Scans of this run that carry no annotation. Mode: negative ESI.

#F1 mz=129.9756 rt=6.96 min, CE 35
{61.9881, 100%}
{121.8623, 1%}
{62.9537, 1%}
{115.8430, 1%}
{104.9693, 1%}

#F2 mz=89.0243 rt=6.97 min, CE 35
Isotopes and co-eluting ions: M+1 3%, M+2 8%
{89.0240, 100%}
{73.4505, 17%}
{61.0319, 16%}
{55.0928, 15%}
{82.2962, 14%}

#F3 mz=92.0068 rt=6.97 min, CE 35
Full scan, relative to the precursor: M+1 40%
{76.5120, 100%}
{61.2934, 91%}
{57.0284, 87%}
{63.2304, 85%}
{51.4425, 85%}

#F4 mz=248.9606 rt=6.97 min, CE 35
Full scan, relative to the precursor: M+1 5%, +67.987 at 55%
{112.9853, 100%}
{92.9193, 8%}
{233.7476, 8%}
{136.9093, 6%}

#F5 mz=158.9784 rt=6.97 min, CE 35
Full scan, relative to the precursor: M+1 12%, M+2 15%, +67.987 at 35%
{102.9884, 100%}
{130.9832, 87%}
{68.9953, 20%}
{63.0550, 11%}
{148.1122, 11%}

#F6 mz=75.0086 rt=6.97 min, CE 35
{75.0083, 100%}
{52.8601, 29%}
{52.1238, 26%}

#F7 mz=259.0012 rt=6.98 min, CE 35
{102.9486, 100%}
{146.9385, 88%}
{154.9921, 83%}
{61.9879, 49%}
{174.9982, 47%}
{191.9459, 28%}
{180.0399, 21%}
{168.1325, 20%}
{215.1972, 20%}
{225.0454, 19%}
{173.8752, 19%}
{146.9604, 18%}
{203.7857, 18%}
{203.1049, 18%}
{92.0416, 17%}
{181.1496, 17%}

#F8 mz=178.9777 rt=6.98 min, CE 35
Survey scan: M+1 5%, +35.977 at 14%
{134.9872, 100%}
{90.9976, 57%}
{92.9951, 41%}
{152.1521, 30%}
{79.8683, 29%}

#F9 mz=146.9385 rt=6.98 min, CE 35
{61.9881, 100%}

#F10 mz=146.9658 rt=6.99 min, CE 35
{61.9881, 100%}

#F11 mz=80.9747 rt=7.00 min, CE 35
{64.0890, 100%}
{55.1270, 96%}
{50.4488, 96%}
{66.9549, 86%}

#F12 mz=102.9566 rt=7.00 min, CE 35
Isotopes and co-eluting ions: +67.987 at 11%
{72.5088, 100%}
{76.8885, 85%}
{60.4753, 82%}
{95.4422, 82%}
{93.9825, 76%}
{83.1705, 76%}
{51.8714, 74%}

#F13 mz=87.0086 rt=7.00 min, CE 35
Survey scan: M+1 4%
{82.7083, 100%}
{65.9679, 88%}

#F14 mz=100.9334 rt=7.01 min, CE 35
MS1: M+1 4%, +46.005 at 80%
{93.6726, 100%}
{73.9101, 95%}
{90.6565, 86%}
{86.7252, 86%}
{64.0004, 85%}
{87.3472, 82%}
{52.1199, 81%}
{57.7709, 80%}
{62.4897, 80%}
{61.2448, 72%}

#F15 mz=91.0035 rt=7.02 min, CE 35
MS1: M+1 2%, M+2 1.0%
{77.1511, 100%}
{76.7007, 87%}
{74.9875, 83%}
{65.2555, 82%}

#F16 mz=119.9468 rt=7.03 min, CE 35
{61.9881, 100%}
{69.9850, 8%}
{74.9819, 8%}
{82.3810, 7%}
{77.1782, 6%}
{72.5416, 6%}

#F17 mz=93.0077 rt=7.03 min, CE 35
{72.5196, 100%}
{64.3886, 95%}
{67.8653, 90%}
{68.0228, 90%}
{87.6445, 89%}

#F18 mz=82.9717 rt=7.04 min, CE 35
{55.5865, 100%}
{58.7392, 94%}
{72.4585, 81%}
{74.4121, 79%}
{60.3913, 79%}
{54.1731, 74%}
{60.8952, 71%}

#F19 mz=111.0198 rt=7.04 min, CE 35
{111.0194, 100%}
{97.4411, 68%}
{81.7953, 66%}
{66.7060, 65%}
{103.2923, 62%}
{84.2333, 58%}

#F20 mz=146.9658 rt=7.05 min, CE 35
{61.9881, 100%}

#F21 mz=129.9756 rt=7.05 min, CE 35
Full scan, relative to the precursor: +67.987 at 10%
{61.9881, 100%}
{77.6620, 1%}
{54.9944, 1%}
{123.7378, 1%}
{67.2570, 1%}

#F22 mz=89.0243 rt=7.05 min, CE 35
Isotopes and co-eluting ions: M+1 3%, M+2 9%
{89.0240, 100%}
{61.7405, 18%}
{80.9049, 17%}
{75.4962, 17%}
{70.7279, 16%}
{51.7106, 16%}

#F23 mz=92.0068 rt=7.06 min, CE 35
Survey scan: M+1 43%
{76.6155, 100%}
{75.8559, 99%}
{69.4091, 97%}
{71.3899, 90%}
{71.4249, 90%}
{57.4113, 89%}
{87.3806, 81%}

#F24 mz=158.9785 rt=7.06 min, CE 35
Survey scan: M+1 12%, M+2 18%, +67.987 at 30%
{102.9884, 100%}
{130.9833, 76%}
{68.9954, 23%}
{71.9432, 11%}
{108.8698, 9%}
{120.1188, 9%}
{94.8951, 8%}

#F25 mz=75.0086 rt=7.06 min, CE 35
{75.0084, 100%}
{66.3956, 24%}
{54.6843, 24%}
{53.0873, 22%}
{69.5184, 21%}
{66.5420, 21%}
{56.2065, 21%}
{55.4507, 20%}
{52.8245, 19%}
{55.1345, 19%}
{58.1715, 19%}
{56.8049, 19%}

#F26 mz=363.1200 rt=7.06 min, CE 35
{158.9782, 100%}
{257.1295, 68%}
{242.1050, 27%}
{130.9833, 24%}
{114.9884, 20%}
{138.0552, 19%}
{112.0498, 19%}
{186.9632, 19%}
{194.9881, 18%}
{63.0781, 18%}
{57.8969, 18%}
{127.0487, 18%}

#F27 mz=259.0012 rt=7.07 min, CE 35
{102.9484, 100%}
{146.9386, 98%}
{154.9920, 87%}
{61.9880, 52%}
{174.9985, 34%}
{191.9456, 33%}
{221.8418, 27%}
{191.1252, 26%}
{198.0389, 24%}
{175.0778, 21%}
{76.0673, 19%}
{67.0481, 19%}

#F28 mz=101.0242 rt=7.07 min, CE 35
{69.0627, 100%}
{63.8544, 99%}
{69.1486, 92%}
{90.9826, 88%}
{69.3769, 87%}
{50.2069, 87%}
{69.1779, 85%}
{50.3276, 84%}
{55.5149, 79%}
{60.3888, 78%}
{82.5866, 77%}
{65.1371, 77%}
{66.0391, 76%}

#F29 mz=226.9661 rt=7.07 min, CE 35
{142.9924, 100%}
{92.9954, 98%}
{130.9831, 91%}
{162.9983, 83%}
{102.9882, 47%}
{158.9781, 41%}
{114.1222, 19%}
{69.8774, 18%}
{163.8766, 17%}
{86.9934, 17%}
{89.0424, 17%}

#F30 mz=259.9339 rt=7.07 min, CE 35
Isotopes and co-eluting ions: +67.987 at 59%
{61.9880, 100%}
{191.9460, 27%}
{174.9988, 18%}
{221.8426, 15%}
{150.0054, 15%}
{57.9609, 12%}
{88.0680, 12%}
{54.9824, 12%}
{73.0040, 11%}

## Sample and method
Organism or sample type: Vibrio cholerae
MS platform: Thermo Fusion Orbitrap
Sample: method: rp neg; strain: N16961 background; material: bacterial cells; factor: mutanat; sample source: Bacterial origin
Study: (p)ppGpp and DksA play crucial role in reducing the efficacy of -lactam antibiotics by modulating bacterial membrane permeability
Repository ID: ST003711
